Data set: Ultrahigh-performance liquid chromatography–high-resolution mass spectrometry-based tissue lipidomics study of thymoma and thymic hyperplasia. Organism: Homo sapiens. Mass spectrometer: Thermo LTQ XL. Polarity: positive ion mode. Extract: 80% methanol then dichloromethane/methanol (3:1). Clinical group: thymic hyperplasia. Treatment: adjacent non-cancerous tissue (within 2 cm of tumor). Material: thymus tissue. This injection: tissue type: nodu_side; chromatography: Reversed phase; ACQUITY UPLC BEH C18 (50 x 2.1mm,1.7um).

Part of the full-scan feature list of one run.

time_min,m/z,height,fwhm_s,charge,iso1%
6.67,770.060,2.8e4,15,-,-
6.67,759.697,2.6e4,11,-,-
6.67,758.957,2.5e4,8,1,47
6.67,758.311,2.4e4,11,2,122
6.67,759.727,2.4e4,11,-,-
6.67,757.574,2.4e4,8,-,-
6.67,758.994,2.2e4,12,3,78
6.67,758.893,2.2e4,7,2,122
6.67,758.934,2.0e4,11,3,84
6.67,758.143,1.9e4,7,-,-
6.67,793.549,1.9e4,12,2,112
6.67,758.913,1.8e4,7,3,89
6.67,827.545,1.8e4,7,-,-
6.67,759.859,1.7e4,10,-,-
6.67,759.131,1.7e4,11,-,-
6.67,764.675,1.7e4,12,-,-
6.67,759.831,1.6e4,11,1,67
6.67,758.916,1.6e4,11,3,98
6.67,759.237,1.6e4,10,2,133
6.67,760.749,1.6e4,6,-,-
6.67,756.558,1.5e4,26,-,-
6.67,1157.327,1.4e4,11,-,-
6.67,759.226,1.4e4,10,-,-
6.67,1148.347,1.3e4,6,2,152
6.67,758.025,9.8e3,6,-,-
6.67,1198.323,9.3e3,9,-,-
6.67,779.045,8.7e3,7,-,-
6.67,283.839,8.6e3,16,-,-
6.67,283.548,8.3e3,20,-,-
6.67,682.557,6.8e3,7,-,-
6.69,758.836,2.9e4,11,2,61
6.69,758.886,2.8e4,9,2,96
6.69,758.284,2.2e4,8,1,63
6.69,758.253,2.2e4,12,1,77
6.69,759.023,1.8e4,13,-,-
6.69,726.535,1.4e4,13,-,-
6.69,760.058,1.3e4,5,-,-
6.69,758.116,1.2e4,20,-,-
6.69,759.890,1.2e4,8,-,-
6.69,284.034,7.1e3,19,-,-
6.69,283.645,7.1e3,12,-,-
6.69,757.971,6.9e3,12,-,-
6.70,758.481,7.0e4,16,1,54
6.70,758.699,5.7e4,12,1,52
6.70,758.449,5.7e4,16,3,73
6.70,189.896,3.2e4,20,-,-
6.70,758.807,2.8e4,13,2,60
6.70,758.867,2.8e4,11,2,70
6.70,758.903,2.5e4,12,-,-
6.70,758.236,2.1e4,6,-,-
6.70,718.595,2.0e4,11,-,-
6.70,759.419,1.9e4,12,3,144
6.70,759.075,1.7e4,8,-,-
6.70,966.142,1.7e4,5,-,-
6.70,759.013,1.6e4,15,-,-
6.70,761.306,1.5e4,11,-,-
6.70,1158.834,1.3e4,8,-,-
6.70,315.478,1.3e4,12,-,-
6.70,618.333,1.2e4,13,-,-
6.70,760.873,1.1e4,7,-,-
6.70,843.523,1.1e4,15,-,-
6.70,294.577,7.7e3,13,-,-
6.72,283.742,6.2e4,29,-,-
6.72,200.164,3.7e4,13,-,-
6.72,759.719,3.0e4,13,-,-
6.72,800.658,2.0e4,12,-,-
6.72,758.844,2.0e4,10,1,61
6.72,758.973,2.0e4,9,2,104
6.72,759.818,1.8e4,15,-,-
6.72,759.768,1.5e4,11,-,-
6.72,760.733,1.4e4,4,-,-
6.72,759.059,1.3e4,9,-,-
6.72,125.107,1.3e4,9,-,-
6.72,682.563,1.2e4,7,-,-
6.72,1148.337,1.1e4,7,-,-
6.72,198.218,1.1e4,5,-,-
6.72,214.090,1.0e4,26,-,-
6.72,813.546,1.0e4,10,-,-
6.72,763.583,9.3e3,11,-,-
6.72,283.353,7.4e3,12,-,-
6.72,200.159,7.3e3,29,-,-
6.72,115.123,6.9e3,5,-,-
6.73,782.538,2.6e4,16,1,55
6.73,762.594,1.9e4,5,-,-
6.73,875.539,1.6e4,13,-,-
6.73,804.549,1.2e4,14,-,-
6.73,187.126,1.1e4,56,-,-
6.75,758.672,7.3e4,18,1,47
6.75,198.302,4.5e4,5,-,-
6.75,784.644,3.5e4,11,1,49
6.75,784.670,2.5e4,12,-,-
6.75,1141.908,1.7e4,31,1,91
6.75,198.222,9.5e3,20,-,-
6.76,758.472,4.5e4,10,-,-
6.76,784.655,3.3e4,15,-,-
6.76,759.428,2.2e4,17,-,-
6.76,1156.821,1.7e4,11,-,-
6.76,791.050,1.7e4,8,-,-
6.76,784.678,1.6e4,28,-,-
6.76,784.434,1.4e4,9,-,-
